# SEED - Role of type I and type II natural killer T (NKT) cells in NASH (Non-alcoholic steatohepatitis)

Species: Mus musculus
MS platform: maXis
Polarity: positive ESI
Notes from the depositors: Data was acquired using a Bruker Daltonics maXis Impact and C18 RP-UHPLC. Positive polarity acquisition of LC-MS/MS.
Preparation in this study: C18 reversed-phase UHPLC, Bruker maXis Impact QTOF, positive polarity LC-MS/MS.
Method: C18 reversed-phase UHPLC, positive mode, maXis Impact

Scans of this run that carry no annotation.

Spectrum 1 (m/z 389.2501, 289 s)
389.249 [100], 387.234 [47], 300.893 [6], 346.902 [4], 290.903 [3]

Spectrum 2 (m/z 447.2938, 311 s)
447.294 [100], 445.276 [38], 262.918 [4]

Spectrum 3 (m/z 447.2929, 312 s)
447.293 [100], 445.278 [77], 314.855 [6], 262.921 [6], 410.835 [5], 368.879 [5], 445.229 [5]

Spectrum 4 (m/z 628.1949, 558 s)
355.070 [100], 223.063 [44], 299.061 [38], 356.071 [27], 285.011 [27], 371.103 [24], 357.069 [19], 281.051 [19], 359.029 [18], 225.043 [12], 267.000 [12], 286.013 [10], 341.016 [8], 373.101 [7], 167.053 [7], 224.065 [7], 297.083 [7], 429.086 [6], 300.061 [6], 372.097 [5], 301.056 [5], 149.044 [5], 360.028 [5], 445.121 [4], 283.051 [4], 207.033 [4], 73.048 [4], 358.066 [4]

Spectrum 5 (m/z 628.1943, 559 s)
355.070 [100], 299.062 [50], 223.064 [47], 356.071 [46], 285.010 [31], 371.101 [24], 357.067 [21], 225.044 [20], 281.052 [19], 359.027 [19], 266.998 [15], 224.063 [14], 300.062 [13], 341.019 [11], 297.084 [10], 286.010 [10], 73.048 [9], 429.084 [9], 360.032 [8], 372.102 [8], 207.036 [7], 149.045 [7], 373.082 [6], 287.012 [6], 301.058 [6], 167.055 [6], 361.028 [5], 91.057 [5]

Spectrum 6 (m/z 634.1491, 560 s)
634.146 [100], 357.067 [30], 358.067 [28], 356.074 [27], 359.070 [13], 225.061 [9], 631.396 [9], 223.060 [9], 362.025 [9], 631.445 [9], 300.062 [9], 301.063 [8]

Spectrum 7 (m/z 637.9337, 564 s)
635.151 [100], 87.045 [92], 636.144 [50], 158.965 [24]

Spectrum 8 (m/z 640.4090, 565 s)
640.410 [100], 87.044 [18], 617.398 [8], 322.862 [5], 618.409 [5]

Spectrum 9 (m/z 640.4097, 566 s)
640.411 [100], 87.045 [12], 617.409 [6]

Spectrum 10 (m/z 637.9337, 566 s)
635.150 [100], 87.045 [75], 636.146 [55], 226.951 [41]

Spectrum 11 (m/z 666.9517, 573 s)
87.043 [100], 184.893 [31]

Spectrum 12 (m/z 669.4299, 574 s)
669.432 [100], 87.044 [16], 646.939 [6], 646.427 [4]

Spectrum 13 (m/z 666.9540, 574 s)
87.046 [100], 117.092 [52], 646.419 [33]

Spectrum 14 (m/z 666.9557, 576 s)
87.044 [100], 646.935 [34], 311.293 [22], 646.416 [21]

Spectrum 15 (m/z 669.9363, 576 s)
669.931 [100], 87.045 [22], 646.425 [14]

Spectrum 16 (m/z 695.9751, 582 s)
87.045 [100], 675.953 [46]

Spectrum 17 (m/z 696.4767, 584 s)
87.045 [100], 675.449 [19], 203.130 [18], 359.206 [13]

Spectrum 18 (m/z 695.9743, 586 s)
87.044 [100], 675.947 [28], 233.176 [21]

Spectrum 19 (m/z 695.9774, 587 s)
87.044 [100], 203.127 [37], 675.447 [37], 158.964 [30]

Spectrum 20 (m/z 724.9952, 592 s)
87.045 [100], 200.121 [25], 203.128 [22], 229.142 [16], 255.166 [16]

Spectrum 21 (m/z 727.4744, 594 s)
727.475 [100], 87.046 [14], 704.464 [6], 725.820 [3], 704.975 [3], 725.483 [3], 725.157 [3], 203.126 [3]

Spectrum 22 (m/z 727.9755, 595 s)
727.973 [100], 87.044 [25], 725.496 [10], 724.819 [6], 704.978 [5], 704.482 [4]

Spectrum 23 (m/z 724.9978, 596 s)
87.046 [100], 203.126 [40], 261.166 [27]

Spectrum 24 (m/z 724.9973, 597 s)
87.044 [100], 261.167 [30], 203.128 [24]

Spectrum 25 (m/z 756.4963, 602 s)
756.497 [100], 87.045 [24], 733.995 [4], 203.129 [4], 200.127 [3], 115.073 [3]

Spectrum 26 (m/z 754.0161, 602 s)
87.045 [100], 203.131 [75], 200.120 [43], 261.171 [30]

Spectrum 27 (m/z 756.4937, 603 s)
756.495 [100], 87.045 [20], 203.127 [4], 734.000 [3], 88.048 [3], 475.295 [3], 359.206 [3], 707.455 [3], 341.188 [2], 420.795 [2]

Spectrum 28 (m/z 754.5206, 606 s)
87.045 [100], 117.090 [41], 203.129 [19], 261.171 [19]

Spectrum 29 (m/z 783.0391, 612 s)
87.046 [100], 203.128 [36], 117.092 [34], 341.199 [23], 763.018 [21], 261.171 [19]

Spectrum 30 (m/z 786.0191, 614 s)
786.019 [100], 87.045 [11], 203.129 [8], 145.084 [4], 783.539 [4], 784.192 [3], 229.143 [3], 533.334 [3], 762.518 [3], 783.173 [3], 649.411 [3], 359.207 [2], 284.809 [2]

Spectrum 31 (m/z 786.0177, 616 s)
786.018 [100], 87.045 [13], 783.186 [9], 784.195 [6], 203.132 [4], 399.239 [3], 783.510 [3], 762.531 [3], 782.185 [3]

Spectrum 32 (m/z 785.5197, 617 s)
785.516 [100], 87.045 [20], 783.181 [9], 203.127 [5], 200.121 [3], 762.513 [3], 783.538 [3], 319.211 [3]

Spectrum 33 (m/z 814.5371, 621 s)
814.534 [100], 87.045 [22], 203.128 [8], 812.540 [3], 145.087 [3]

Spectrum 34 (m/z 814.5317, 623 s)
814.535 [100], 87.045 [26], 203.128 [8], 229.140 [4], 792.041 [4], 99.081 [4], 791.528 [4], 812.569 [3], 341.192 [3]

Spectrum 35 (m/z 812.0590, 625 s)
87.044 [100], 203.129 [49], 261.170 [26], 417.246 [19], 175.132 [19], 229.143 [18]

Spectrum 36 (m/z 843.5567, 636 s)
843.560 [100], 87.046 [17], 203.131 [8], 840.906 [6], 261.169 [5], 841.567 [4], 229.144 [4], 300.887 [4]

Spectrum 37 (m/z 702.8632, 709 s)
226.952 [100], 158.964 [29], 90.977 [10], 362.927 [10], 699.457 [6], 430.910 [5], 669.926 [5], 294.943 [4], 699.955 [4], 107.967 [4]

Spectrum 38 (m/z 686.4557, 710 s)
686.453 [100], 226.952 [18], 158.964 [10], 87.046 [8], 107.968 [8], 90.977 [6], 203.127 [6], 216.920 [4]

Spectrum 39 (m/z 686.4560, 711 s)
686.455 [100], 158.964 [19], 226.951 [16], 87.045 [9], 684.457 [5], 81.033 [4]
